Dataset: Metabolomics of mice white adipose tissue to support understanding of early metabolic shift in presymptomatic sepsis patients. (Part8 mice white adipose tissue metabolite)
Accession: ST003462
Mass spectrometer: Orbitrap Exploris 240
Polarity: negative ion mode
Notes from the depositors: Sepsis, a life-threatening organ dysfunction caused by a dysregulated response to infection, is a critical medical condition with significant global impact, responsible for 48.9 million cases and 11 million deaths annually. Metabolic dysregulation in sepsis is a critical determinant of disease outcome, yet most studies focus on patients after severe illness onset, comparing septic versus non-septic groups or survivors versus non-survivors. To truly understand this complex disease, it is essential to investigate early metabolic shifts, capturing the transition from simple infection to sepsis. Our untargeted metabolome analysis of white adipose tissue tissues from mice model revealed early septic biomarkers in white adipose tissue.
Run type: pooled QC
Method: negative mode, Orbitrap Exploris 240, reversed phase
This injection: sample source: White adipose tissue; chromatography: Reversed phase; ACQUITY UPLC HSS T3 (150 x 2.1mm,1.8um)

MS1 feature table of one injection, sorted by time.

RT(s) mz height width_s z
604 159.887 3.5e4 41 -
604 147.942 3.3e4 28 -
605 102.934 7.7e4 7 -
605 406.862 3.3e4 21 -
605 766.695 3.2e4 7 -
605 123.911 3.2e4 18 -
606 535.807 3.9e4 14 -
606 146.884 3.3e4 9 -
606 228.897 3.2e4 6 -
608 219.951 9.7e4 20 -
608 328.891 4.0e4 9 -
608 186.934 3.6e4 36 -
608 464.880 3.2e4 7 -
608 223.901 1.2e5 28 -
608 257.919 6.3e4 16 -
608 624.707 4.4e4 33 -
608 256.867 4.1e4 100 -
608 778.711 3.2e4 15 -
609 209.919 4.4e4 6 -
609 657.749 4.2e4 36 -
609 393.172 3.2e4 11 -
609 305.910 3.1e4 8 -
610 175.961 5.0e4 18 -
610 297.925 4.0e4 115 -
610 464.163 3.8e4 9 -
610 756.741 3.7e4 18 -
610 669.749 3.8e4 49 -
610 398.887 3.6e4 17 -
610 223.951 3.3e4 8 -
610 130.984 3.0e4 7 -
611 174.952 3.2e4 22 -
611 285.853 3.2e4 22 -
612 212.911 6.6e4 13 -
612 200.859 5.3e4 10 -
612 127.942 4.3e4 20 -
612 284.878 3.1e4 9 -
612 292.883 3.1e4 13 -
612 231.871 4.5e4 74 -
612 793.691 3.6e4 20 -
612 488.808 3.3e4 36 -
612 214.880 3.1e4 24 -
613 133.907 1.5e5 57 -
613 474.192 3.5e4 22 -
614 204.974 3.3e4 9 -
614 539.826 4.3e4 14 -
614 544.818 4.1e4 138 -
614 261.889 3.8e4 17 -
614 293.179 3.5e4 23 -
614 477.778 3.3e4 6 -
614 330.899 3.3e4 22 -
614 100.953 3.1e4 3 -
615 157.863 4.0e4 18 -
615 515.824 3.3e4 8 -
616 241.914 5.3e4 15 -
616 102.934 7.2e4 7 -
616 347.841 3.4e4 9 -
616 309.857 3.3e4 13 -
617 288.936 4.1e4 92 -
617 678.797 3.5e4 22 -
618 299.259 4.4e4 7 -
618 617.767 3.8e4 57 -
618 271.874 3.0e4 8 -
619 541.824 4.3e4 30 -
619 166.994 3.5e4 10 -
619 616.767 3.2e4 8 -
620 102.934 7.0e4 3 -
620 744.784 3.8e4 26 -
620 216.870 3.7e4 22 -
620 538.826 3.5e4 9 -
620 121.923 4.3e4 67 -
621 250.884 5.9e4 55 -
622 223.901 1.0e5 7 -
622 121.904 6.4e4 7 -
622 200.859 4.2e4 4 -
622 158.939 3.6e4 29 -
622 119.033 3.4e4 20 -
622 515.823 3.2e4 3 -
622 464.164 3.2e4 6 -
623 219.951 9.5e4 20 -
623 484.834 6.2e4 31 -
623 89.941 3.2e4 14 -
624 474.781 4.3e4 57 -
624 318.872 3.2e4 14 -
624 102.934 7.4e4 5 -
624 262.888 3.6e4 35 -
624 384.874 3.5e4 22 -
624 145.925 3.1e4 7 -
625 305.910 3.2e4 5 -
626 218.952 3.5e4 12 -
626 496.790 3.1e4 17 -
626 342.854 3.4e4 14 -
627 327.831 5.1e4 28 -
627 141.936 4.3e4 6 -
627 756.740 3.8e4 12 -
627 104.929 3.5e4 20 -
627 302.874 3.4e4 14 -
628 519.779 3.8e4 9 -
628 325.907 3.6e4 30 -
628 598.779 3.6e4 17 -
628 262.858 3.6e4 16 -
